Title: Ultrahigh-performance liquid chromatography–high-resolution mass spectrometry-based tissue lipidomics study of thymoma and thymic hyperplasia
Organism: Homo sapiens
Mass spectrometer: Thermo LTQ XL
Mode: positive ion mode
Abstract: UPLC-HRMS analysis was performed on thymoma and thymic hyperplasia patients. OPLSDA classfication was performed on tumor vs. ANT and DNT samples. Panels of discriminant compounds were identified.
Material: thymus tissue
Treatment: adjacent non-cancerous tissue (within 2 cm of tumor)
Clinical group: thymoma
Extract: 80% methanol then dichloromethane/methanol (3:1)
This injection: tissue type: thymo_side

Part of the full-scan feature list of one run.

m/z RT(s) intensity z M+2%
265.007 195 7.0e3 - -
816.573 196 7.7e4 1 3
536.501 199 8.6e3 1 -
445.366 200 1.4e4 1 -
888.554 200 6.4e3 1 -
698.496 200 6.4e3 1 -
172.133 201 1.3e4 - -
488.393 203 5.4e4 1 -
240.180 206 6.3e3 - -
145.169 211 7.0e4 1 -
798.563 211 6.5e4 - -
431.351 211 4.2e4 1 -
522.449 211 6.4e3 1 -
174.160 212 8.5e4 - -
476.408 212 2.8e4 1 -
113.070 213 6.9e3 - -
490.423 215 1.1e4 1 -
842.587 215 6.5e3 1 -
508.434 216 2.0e4 1 -
145.169 217 6.8e4 - -
612.161 217 1.3e4 1 26
196.758 217 6.6e3 - -
174.160 219 8.5e4 - -
104.070 219 3.9e4 - -
111.091 219 3.3e4 1 -
802.519 219 6.6e3 - -
760.583 222 9.1e3 - -
556.527 224 6.8e3 1 -
786.599 225 6.8e3 - -
650.472 226 6.1e3 1 -
115.122 227 3.5e4 - -
758.566 227 7.5e3 1 -
114.091 227 7.3e3 - -
324.216 231 3.2e4 - -
784.582 231 1.2e4 1 -
113.107 232 3.6e4 - -
212.149 233 9.6e3 - -
430.407 234 1.1e4 - -
786.525 234 7.2e3 - -
538.480 234 6.4e3 1 -
121.122 236 6.5e4 - -
196.756 237 6.1e3 - -
429.404 238 7.4e4 - -
117.138 238 6.6e4 - -
358.367 238 3.1e4 - -
512.465 238 1.2e4 1 -
174.160 239 8.7e4 - -
670.466 239 8.6e4 1 5
116.143 239 4.1e4 1 -
792.573 239 2.6e4 1 19
530.345 239 1.9e4 - -
760.582 239 8.0e3 1 -
798.562 243 5.3e4 1 -
776.578 243 3.5e4 1 9
432.358 244 8.7e3 - -
774.563 245 7.8e4 1 -
786.597 245 6.6e3 1 -
429.357 247 7.3e3 - -
205.085 247 6.4e3 - -
174.160 248 8.4e4 - -
556.528 248 5.2e4 1 4
279.159 249 8.1e4 - -
893.757 249 4.5e4 1 16
469.364 249 4.3e4 1 -
385.349 249 7.9e3 - -
915.738 250 2.8e4 1 20
464.408 250 2.0e4 1 -
430.385 250 6.7e3 - -
502.314 251 7.2e3 1 -
816.571 252 1.6e4 1 -
431.394 252 7.6e3 1 -
429.362 252 6.6e3 - -
476.373 253 1.0e4 1 -
448.383 253 9.1e3 - -
107.839 254 6.5e3 - -
878.720 255 3.4e4 1 15
499.387 255 2.7e4 1 -
502.423 255 1.7e4 1 -
469.306 255 1.5e4 1 -
883.675 255 6.6e3 1 -
198.651 255 6.1e3 - -
431.363 256 4.0e4 1 -
431.337 256 3.6e4 1 -
532.470 256 2.4e4 1 9
432.364 256 1.4e4 - -
477.395 256 1.3e4 - -
477.426 256 1.2e4 - -
490.423 256 7.9e3 1 -
785.585 256 7.8e3 - -
273.493 256 7.2e3 - -
533.465 256 6.5e3 1 -
431.342 257 4.6e4 1 -
447.345 257 7.1e3 - -
575.512 257 6.9e3 1 -
492.402 258 1.4e4 1 -
196.760 258 9.3e3 - -
121.122 259 8.6e4 - -
196.762 259 9.0e3 - -
419.351 259 6.4e3 - -
427.356 261 1.7e4 1 -
784.583 261 1.6e4 - -
814.556 261 7.2e3 1 -
177.033 262 8.7e4 - -
942.846 262 8.7e3 1 -
528.533 263 3.4e4 1 -
810.597 263 7.3e3 1 -
512.519 267 1.7e4 - -
512.489 267 1.5e4 1 -
719.567 267 8.4e3 - -
842.587 267 7.4e3 - -
512.527 267 7.1e3 - -
824.576 268 1.5e4 1 -
512.484 268 1.1e4 - -
196.759 268 8.2e3 - -
554.548 268 7.9e3 1 -
151.096 269 1.1e4 - -
125.070 269 6.2e3 - -
826.593 270 4.8e4 - -
608.462 270 8.7e3 1 -
776.541 270 7.0e3 1 -
388.392 270 6.3e3 1 -
798.561 271 1.5e4 1 -
654.542 271 7.3e3 1 -
796.545 271 7.2e3 1 -
462.145 274 4.1e4 1 15
110.059 274 2.0e4 - -
804.551 274 1.2e4 1 -
429.404 275 8.8e4 1 -
550.481 275 1.9e4 1 -
506.430 275 7.2e3 1 -
121.122 276 8.6e4 - -
487.413 276 1.0e4 1 -
742.535 276 7.2e3 - -
437.344 277 2.0e4 - -
123.055 278 5.3e4 1 -
121.122 279 8.2e4 - -
196.762 279 6.2e3 - -
758.531 280 1.9e4 1 -
698.496 282 8.8e3 1 -
717.551 282 7.6e3 1 -
228.149 282 7.2e3 - -
214.089 283 1.1e4 - -
782.530 283 7.0e3 1 -
900.557 283 6.3e3 1 -
145.169 284 7.8e4 - -
143.154 284 7.9e3 - -
804.535 284 6.1e3 1 -
385.345 286 4.0e4 1 -
810.597 286 8.7e3 - -
138.054 289 1.3e4 - -
854.566 290 1.0e4 1 -
196.761 290 6.3e3 - -
141.113 291 1.8e4 - -
117.138 292 6.2e4 - -
548.517 292 4.7e4 1 7
774.561 292 1.2e4 1 -
826.594 297 5.6e4 1 8
766.535 297 6.1e3 - -
876.556 298 8.8e3 1 -
745.505 298 6.3e3 1 -
654.564 300 6.5e3 1 -
145.169 301 7.7e4 - -
447.382 301 2.8e4 1 -
574.532 301 2.2e4 1 -
678.504 301 1.5e4 1 -
758.530 302 1.2e4 1 -
686.180 302 7.1e3 1 33
680.580 304 1.2e4 1 -
652.549 304 1.1e4 1 -
584.559 304 7.0e3 1 -
196.753 304 6.3e3 - -
488.392 305 7.9e3 - -
776.577 309 1.9e4 1 9
771.519 309 9.0e3 1 -
832.572 309 7.8e3 - -
723.538 309 7.0e3 1 -
754.536 310 3.0e4 1 7
701.589 310 1.1e4 1 -
196.755 310 6.4e3 - -
678.564 311 7.4e3 1 -
594.483 312 1.3e4 1 -
704.519 312 1.1e4 1 -
100.111 314 2.2e4 - -
784.545 315 6.6e3 1 -
171.149 316 5.0e4 - -
280.162 316 9.1e3 - -
116.143 317 4.2e4 - -
168.123 317 1.1e4 - -
194.117 318 7.3e3 - -
820.603 318 7.0e3 - -
726.529 321 7.3e4 1 4
145.169 322 8.5e4 - -
698.497 322 5.1e4 1 9
137.045 323 3.7e4 - -
540.496 323 2.4e4 1 -
196.756 323 6.6e3 - -
369.351 324 5.5e4 1 -
860.564 324 3.2e4 1 -
790.557 324 3.1e4 - -
1170.744 324 1.5e4 1 -
